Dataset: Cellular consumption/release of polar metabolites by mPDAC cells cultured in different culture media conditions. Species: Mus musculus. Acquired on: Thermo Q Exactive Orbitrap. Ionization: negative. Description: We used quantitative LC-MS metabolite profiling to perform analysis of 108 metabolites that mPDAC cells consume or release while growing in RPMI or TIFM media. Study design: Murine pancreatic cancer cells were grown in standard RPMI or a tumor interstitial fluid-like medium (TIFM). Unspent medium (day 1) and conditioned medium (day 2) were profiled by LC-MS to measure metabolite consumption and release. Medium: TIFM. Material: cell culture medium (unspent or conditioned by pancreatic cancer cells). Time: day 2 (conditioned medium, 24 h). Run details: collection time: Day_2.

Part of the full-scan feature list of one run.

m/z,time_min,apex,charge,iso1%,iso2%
85.193,10.32,2.9e4,-,-,-
93.007,10.32,2.7e4,-,-,-
149.316,10.32,2.7e4,-,-,-
151.056,10.34,1.6e5,-,-,-
146.026,10.34,1.1e5,-,-,-
662.396,10.34,6.3e4,-,-,-
276.080,10.34,6.0e4,-,-,-
294.402,10.34,5.2e4,-,-,-
152.004,10.34,3.8e4,-,-,-
411.498,10.34,3.7e4,-,-,-
188.432,10.34,3.4e4,-,-,-
121.884,10.34,3.2e4,-,-,-
104.413,10.34,3.1e4,-,-,-
146.055,10.36,2.5e5,-,-,-
151.072,10.36,1.2e5,-,-,-
174.049,10.36,8.8e4,-,-,-
141.277,10.36,7.1e4,-,-,-
159.430,10.36,6.1e4,-,-,-
151.050,10.36,5.7e4,-,-,-
334.988,10.36,5.0e4,-,-,-
205.875,10.36,4.8e4,-,-,-
159.547,10.36,4.8e4,-,-,-
360.120,10.36,4.1e4,-,-,-
159.485,10.36,4.0e4,-,-,-
211.733,10.36,3.9e4,-,-,-
506.351,10.36,3.7e4,-,-,-
99.419,10.36,3.6e4,-,-,-
264.923,10.36,3.4e4,-,-,-
130.846,10.36,3.3e4,-,-,-
140.834,10.36,3.3e4,-,-,-
94.773,10.36,3.2e4,-,-,-
232.615,10.36,3.1e4,-,-,-
80.141,10.36,3.1e4,-,-,-
331.129,10.36,2.9e4,-,-,-
98.940,10.36,2.9e4,-,-,-
85.186,10.36,2.8e4,-,-,-
85.251,10.36,2.7e4,-,-,-
111.491,10.36,2.7e4,-,-,-
263.057,10.38,2.0e5,-,-,-
159.489,10.38,1.1e5,-,-,-
342.082,10.38,8.3e4,-,-,-
553.762,10.38,7.7e4,-,-,-
152.013,10.38,6.8e4,-,-,-
175.039,10.38,6.3e4,-,-,-
298.061,10.38,5.5e4,-,-,-
256.743,10.38,5.0e4,-,-,-
245.160,10.38,4.9e4,-,-,-
503.166,10.38,4.9e4,-,-,-
465.160,10.38,4.8e4,-,-,-
116.048,10.38,4.2e4,-,-,-
120.547,10.38,4.1e4,-,-,-
81.197,10.38,3.9e4,-,-,-
92.471,10.38,3.8e4,-,-,-
287.176,10.38,3.8e4,-,-,-
903.499,10.38,3.7e4,-,-,-
115.974,10.38,3.6e4,-,-,-
436.949,10.38,3.5e4,-,-,-
109.795,10.38,3.5e4,-,-,-
89.206,10.38,3.5e4,-,-,-
71.795,10.38,3.2e4,-,-,-
82.637,10.38,3.0e4,-,-,-
133.802,10.38,2.7e4,-,-,-
303.135,10.40,9.9e4,-,-,-
122.986,10.40,6.2e4,-,-,-
168.752,10.40,5.9e4,-,-,-
159.433,10.40,5.5e4,-,-,-
250.851,10.40,5.4e4,-,-,-
334.131,10.40,5.3e4,-,-,-
753.662,10.40,5.2e4,-,-,-
523.370,10.40,5.0e4,-,-,-
85.196,10.40,4.9e4,-,-,-
255.068,10.40,4.6e4,-,-,-
350.360,10.40,4.5e4,-,-,-
128.692,10.40,4.2e4,-,-,-
184.704,10.40,4.1e4,-,-,-
586.763,10.40,4.0e4,-,-,-
165.602,10.40,3.8e4,-,-,-
98.794,10.40,3.6e4,-,-,-
144.137,10.40,3.4e4,-,-,-
90.446,10.40,3.1e4,-,-,-
72.391,10.40,2.9e4,-,-,-
75.477,10.40,2.8e4,-,-,-
93.443,10.40,2.6e4,-,-,-
75.796,10.40,2.5e4,-,-,-
173.046,10.42,2.2e5,-,-,-
123.903,10.42,1.5e5,-,-,-
152.061,10.42,1.4e5,-,-,-
106.070,10.42,1.2e5,-,-,-
85.013,10.42,1.0e5,-,-,-
205.037,10.42,7.1e4,-,-,-
159.549,10.42,6.8e4,-,-,-
132.050,10.42,6.8e4,-,-,-
94.972,10.42,5.7e4,-,-,-
159.031,10.42,5.1e4,-,-,-
85.206,10.42,4.9e4,-,-,-
662.407,10.42,4.8e4,-,-,-
167.037,10.42,4.6e4,-,-,-
91.031,10.42,4.6e4,-,-,-
216.296,10.42,4.3e4,-,-,-
158.589,10.42,3.8e4,-,-,-
74.531,10.42,3.6e4,-,-,-
149.317,10.42,3.6e4,-,-,-
221.008,10.42,3.5e4,-,-,-
97.521,10.42,3.4e4,-,-,-
481.185,10.42,3.4e4,-,-,-
74.223,10.42,3.3e4,-,-,-
97.989,10.42,3.3e4,-,-,-
155.717,10.42,3.3e4,-,-,-
78.036,10.42,3.2e4,-,-,-
179.925,10.42,3.2e4,-,-,-
74.218,10.42,3.1e4,-,-,-
104.414,10.42,2.8e4,-,-,-
74.206,10.42,2.8e4,-,-,-
86.022,10.42,2.7e4,-,-,-
85.208,10.42,2.6e4,-,-,-
320.100,10.44,2.4e5,-,-,-
146.057,10.44,1.4e5,-,-,-
193.046,10.44,1.4e5,-,-,-
193.066,10.44,1.2e5,-,-,-
159.492,10.44,1.2e5,-,-,-
136.100,10.44,1.1e5,-,-,-
146.068,10.44,8.8e4,-,-,-
326.161,10.44,7.8e4,-,-,-
256.022,10.44,7.0e4,-,-,-
151.074,10.44,6.3e4,-,-,-
334.969,10.44,5.8e4,-,-,-
151.085,10.44,5.4e4,-,-,-
469.732,10.44,4.7e4,-,-,-
301.903,10.44,4.7e4,-,-,-
92.470,10.44,3.7e4,-,-,-
271.321,10.44,3.7e4,-,-,-
115.603,10.44,3.6e4,-,-,-
108.137,10.44,3.6e4,-,-,-
312.355,10.44,3.6e4,-,-,-
395.754,10.44,3.4e4,-,-,-
125.901,10.44,3.3e4,-,-,-
115.962,10.44,3.2e4,-,-,-
107.594,10.44,3.2e4,-,-,-
173.091,10.44,3.1e4,-,-,-
299.106,10.44,3.0e4,-,-,-
81.552,10.44,2.7e4,-,-,-
151.045,10.46,2.6e5,-,-,-
329.115,10.46,1.6e5,-,-,-
269.129,10.46,1.5e5,-,-,-
321.144,10.46,1.2e5,-,-,-
637.958,10.46,9.8e4,-,-,-
337.066,10.46,8.0e4,-,-,-
293.045,10.46,7.0e4,-,-,-
152.068,10.46,6.4e4,-,-,-
327.165,10.46,5.5e4,-,-,-
340.995,10.46,5.5e4,-,-,-
523.383,10.46,4.9e4,-,-,-
152.924,10.46,3.7e4,-,-,-
196.054,10.46,3.6e4,-,-,-
192.245,10.46,3.6e4,-,-,-
119.312,10.46,3.5e4,-,-,-
197.527,10.46,3.4e4,-,-,-
242.963,10.46,3.2e4,-,-,-
137.988,10.46,3.2e4,-,-,-
167.030,10.46,3.0e4,-,-,-
86.409,10.46,2.7e4,-,-,-
176.459,10.46,2.7e4,-,-,-
165.051,10.48,1.4e5,-,-,-
325.117,10.48,6.7e4,-,-,-
343.126,10.48,4.5e4,-,-,-
136.086,10.48,3.7e4,-,-,-
145.052,10.48,3.4e4,-,-,-
104.004,10.48,3.2e4,-,-,-
96.133,10.48,2.4e4,-,-,-
154.052,10.50,7.4e4,-,-,-
423.944,10.50,5.3e4,-,-,-
127.062,10.50,2.4e4,-,-,-
301.068,10.52,8.7e4,-,-,-
272.091,10.52,8.3e4,-,-,-
188.418,10.52,5.3e4,-,-,-
463.903,10.52,3.3e4,-,-,-
284.103,10.52,2.5e4,-,-,-
138.989,10.54,1.1e5,-,-,-
85.013,10.54,8.8e4,-,-,-
279.085,10.54,6.7e4,-,-,-
306.085,10.54,5.6e4,-,-,-
310.098,10.54,5.5e4,-,-,-
192.025,10.54,4.6e4,-,-,-
288.116,10.54,4.3e4,-,-,-
159.551,10.54,4.0e4,-,-,-
159.434,10.54,2.9e4,-,-,-
307.128,10.54,2.6e4,-,-,-
85.199,10.54,2.1e4,-,-,-
115.990,10.54,2.0e4,-,-,-
305.081,10.56,1.0e5,-,-,-
283.099,10.56,6.3e4,-,-,-
311.142,10.56,3.9e4,-,-,-
157.052,10.56,3.1e4,-,-,-
132.025,10.58,2.2e5,-,-,-
166.083,10.58,1.6e5,-,-,-
132.023,10.58,1.1e5,-,-,-
136.035,10.58,5.7e4,-,-,-
142.052,10.58,4.9e4,-,-,-
132.020,10.58,4.7e4,-,-,-
256.238,10.58,2.3e4,-,-,-
137.042,10.60,1.6e5,-,-,-
118.034,10.60,1.4e5,-,-,-
114.020,10.60,1.4e5,-,-,-
133.028,10.60,1.1e5,-,-,-
436.058,10.60,5.9e4,-,-,-
450.099,10.60,4.1e4,-,-,-
222.064,10.60,3.9e4,-,-,-
360.116,10.60,2.6e4,-,-,-
70.628,10.60,2.0e4,-,-,-
91.051,10.62,2.3e5,-,-,-
295.079,10.62,2.1e5,-,-,-
311.011,10.62,7.8e4,-,-,-
175.049,10.62,7.6e4,-,-,-
179.031,10.62,7.1e4,-,-,-
94.972,10.62,5.0e4,-,-,-
140.244,10.62,4.9e4,-,-,-
220.028,10.62,3.5e4,-,-,-
122.026,10.62,3.1e4,-,-,-
167.059,10.62,2.9e4,-,-,-
287.052,10.64,1.3e5,-,-,-
265.070,10.64,7.1e4,-,-,-
313.047,10.64,4.9e4,-,-,-
188.435,10.64,2.7e4,-,-,-
315.091,10.64,2.5e4,-,-,-
144.640,10.64,2.4e4,-,-,-
136.049,10.66,2.4e5,1,14,-
269.083,10.66,1.7e5,-,-,-
136.052,10.66,1.4e5,-,-,-
132.038,10.66,1.0e5,-,-,-
387.989,10.66,1.0e5,-,-,-
383.976,10.66,7.8e4,-,-,-
136.057,10.66,4.8e4,-,-,-
171.008,10.66,4.1e4,-,-,-
446.086,10.66,3.4e4,-,-,-
206.048,10.66,2.1e4,-,-,-
158.027,10.67,1.8e5,-,-,-
154.013,10.67,1.2e5,-,-,-
273.097,10.67,1.1e5,-,-,-
123.038,10.67,7.2e4,-,-,-
157.016,10.67,6.9e4,-,-,-
159.489,10.67,6.9e4,-,-,-
312.008,10.67,6.2e4,-,-,-
111.021,10.67,4.4e4,-,-,-
105.003,10.67,3.5e4,-,-,-
127.898,10.67,2.8e4,-,-,-
78.919,10.67,2.5e4,-,-,-
125.903,10.67,2.5e4,-,-,-
125.901,10.67,2.4e4,-,-,-
436.950,10.67,2.3e4,-,-,-
112.041,10.69,7.8e4,-,-,-
306.997,10.69,5.9e4,-,-,-
136.056,10.69,5.4e4,-,-,-
254.884,10.69,4.8e4,-,-,-
132.014,10.69,4.7e4,-,-,-
307.994,10.69,4.7e4,-,-,-
272.885,10.69,4.5e4,-,-,-
75.037,10.69,4.3e4,-,-,-
194.006,10.69,3.3e4,-,-,-
79.106,10.69,2.2e4,-,-,-
74.844,10.69,2.0e4,-,-,-
190.020,10.71,1.4e5,-,-,-
179.059,10.71,9.2e4,-,-,-
137.992,10.71,3.7e4,-,-,-
242.963,10.71,2.8e4,-,-,-
285.021,10.71,2.7e4,-,-,-
116.026,10.71,2.5e4,-,-,-
115.946,10.71,2.2e4,-,-,-
97.422,10.71,2.1e4,-,-,-
92.632,10.71,2.1e4,-,-,-
369.064,10.71,2.1e4,-,-,-
206.147,10.71,2.0e4,-,-,-
211.076,10.73,2.4e5,-,-,-
173.039,10.73,2.4e5,-,-,-
136.059,10.73,1.4e5,-,-,-
132.045,10.73,1.0e5,-,-,-
353.152,10.73,8.4e4,-,-,-
277.966,10.73,4.4e4,-,-,-
196.040,10.73,3.5e4,-,-,-
136.062,10.73,3.2e4,-,-,-
184.063,10.73,2.8e4,-,-,-
464.221,10.73,2.4e4,-,-,-
205.875,10.73,2.2e4,-,-,-
355.013,10.75,6.7e4,-,-,-
128.046,10.75,4.9e4,-,-,-
198.020,10.75,3.8e4,-,-,-
307.102,10.75,3.4e4,-,-,-
117.058,10.75,3.2e4,-,-,-
662.394,10.75,3.1e4,-,-,-
281.141,10.75,2.9e4,-,-,-
89.043,10.75,2.4e4,-,-,-
103.016,10.75,2.1e4,-,-,-
274.107,10.77,1.1e5,-,-,-
78.960,10.77,9.1e4,-,-,-
166.016,10.77,7.1e4,-,-,-
159.492,10.77,5.7e4,-,-,-
188.095,10.77,2.7e4,-,-,-
124.041,10.77,2.2e4,-,-,-
87.009,10.79,1.3e5,-,-,-
232.012,10.79,7.9e4,-,-,-
302.987,10.79,5.6e4,-,-,-
288.008,10.79,2.5e4,-,-,-
327.987,10.79,2.3e4,-,-,-
98.940,10.79,2.0e4,-,-,-
163.036,10.81,2.5e5,-,-,-
118.042,10.81,1.8e5,-,-,-
296.040,10.81,1.8e5,1,9,-
183.051,10.81,1.2e5,-,-,-
623.138,10.81,1.2e5,-,-,-
99.009,10.81,1.0e5,-,-,-
192.020,10.81,8.9e4,-,-,-
313.131,10.81,7.6e4,-,-,-
328.984,10.81,7.0e4,-,-,-
423.939,10.81,5.2e4,-,-,-
421.067,10.81,3.0e4,-,-,-
120.982,10.81,2.6e4,-,-,-
154.052,10.81,2.6e4,-,-,-
311.064,10.81,2.1e4,-,-,-
172.972,10.81,2.1e4,-,-,-
423.933,10.83,3.8e4,-,-,-
334.973,10.83,3.6e4,-,-,-
250.009,10.83,3.5e4,-,-,-
553.724,10.83,3.1e4,-,-,-
96.972,10.83,3.1e4,-,-,-
346.994,10.83,2.9e4,-,-,-
332.061,10.83,2.4e4,-,-,-
188.421,10.83,2.3e4,-,-,-
77.970,10.83,2.2e4,-,-,-
157.052,10.83,2.0e4,-,-,-
116.073,10.83,2.0e4,-,-,-
180.062,10.85,2.0e5,-,-,-
251.006,10.85,1.5e5,-,-,-
134.038,10.85,9.9e4,-,-,-
151.045,10.85,5.2e4,-,-,-
199.002,10.85,3.1e4,-,-,-
103.041,10.85,3.0e4,-,-,-
320.014,10.87,1.6e5,-,-,-
203.069,10.87,8.3e4,-,-,-
295.069,10.87,4.8e4,-,-,-
210.093,10.87,2.8e4,-,-,-
320.998,10.89,1.7e5,-,-,-
94.984,10.89,1.2e5,-,-,-
290.987,10.89,6.9e4,-,-,-
115.005,10.89,6.7e4,-,-,-
94.990,10.89,4.8e4,-,-,-
199.956,10.89,2.7e4,-,-,-
325.030,10.91,8.6e4,-,-,-
166.959,10.91,5.8e4,-,-,-
142.918,10.91,3.3e4,-,-,-
326.014,10.91,2.4e4,-,-,-
78.900,10.91,2.2e4,-,-,-
281.013,10.93,1.1e5,-,-,-
281.110,10.93,1.0e5,-,-,-
168.992,10.93,8.6e4,-,-,-
276.934,10.93,5.9e4,-,-,-
278.003,10.93,5.1e4,-,-,-
160.084,10.93,4.0e4,-,-,-
117.027,10.93,3.7e4,-,-,-
143.073,10.93,2.5e4,-,-,-
134.974,10.93,2.3e4,-,-,-
162.961,10.93,2.3e4,-,-,-
321.014,10.93,2.1e4,-,-,-
154.063,10.95,9.8e4,-,-,-
131.047,10.95,6.8e4,-,-,-
136.039,10.95,4.3e4,-,-,-
398.976,10.95,4.0e4,-,-,-
156.945,10.95,3.3e4,-,-,-
220.938,10.95,2.4e4,-,-,-
166.027,10.95,2.2e4,-,-,-
300.979,10.95,2.2e4,-,-,-
139.977,10.95,2.1e4,-,-,-
312.901,10.95,2.1e4,-,-,-
194.941,10.95,2.0e4,-,-,-
233.926,10.97,9.0e4,-,-,-
132.924,10.97,6.1e4,-,-,-
155.948,10.97,3.9e4,-,-,-
184.969,10.97,3.7e4,-,-,-
228.934,10.97,3.1e4,-,-,-
553.765,10.97,3.0e4,-,-,-
311.904,10.97,2.9e4,-,-,-
298.916,10.97,2.8e4,-,-,-
136.938,10.97,2.3e4,-,-,-
310.905,10.99,1.3e5,-,-,-
234.923,10.99,7.2e4,-,-,-
313.933,10.99,7.1e4,-,-,-
286.914,10.99,6.7e4,-,-,-
188.941,10.99,4.8e4,-,-,-
209.936,10.99,4.6e4,-,-,-
292.894,10.99,3.9e4,-,-,-
90.972,10.99,3.7e4,-,-,-
160.951,10.99,2.2e4,-,-,-
154.089,10.99,2.2e4,-,-,-
194.907,11.01,2.1e5,-,-,-
210.933,11.01,1.5e5,-,-,-
94.978,11.01,9.8e4,-,-,-
297.975,11.01,8.1e4,-,-,-
254.884,11.01,6.9e4,-,-,-
258.923,11.01,4.7e4,-,-,-
236.955,11.01,4.4e4,-,-,-
263.099,11.01,4.2e4,-,-,-
261.001,11.01,4.0e4,-,-,-
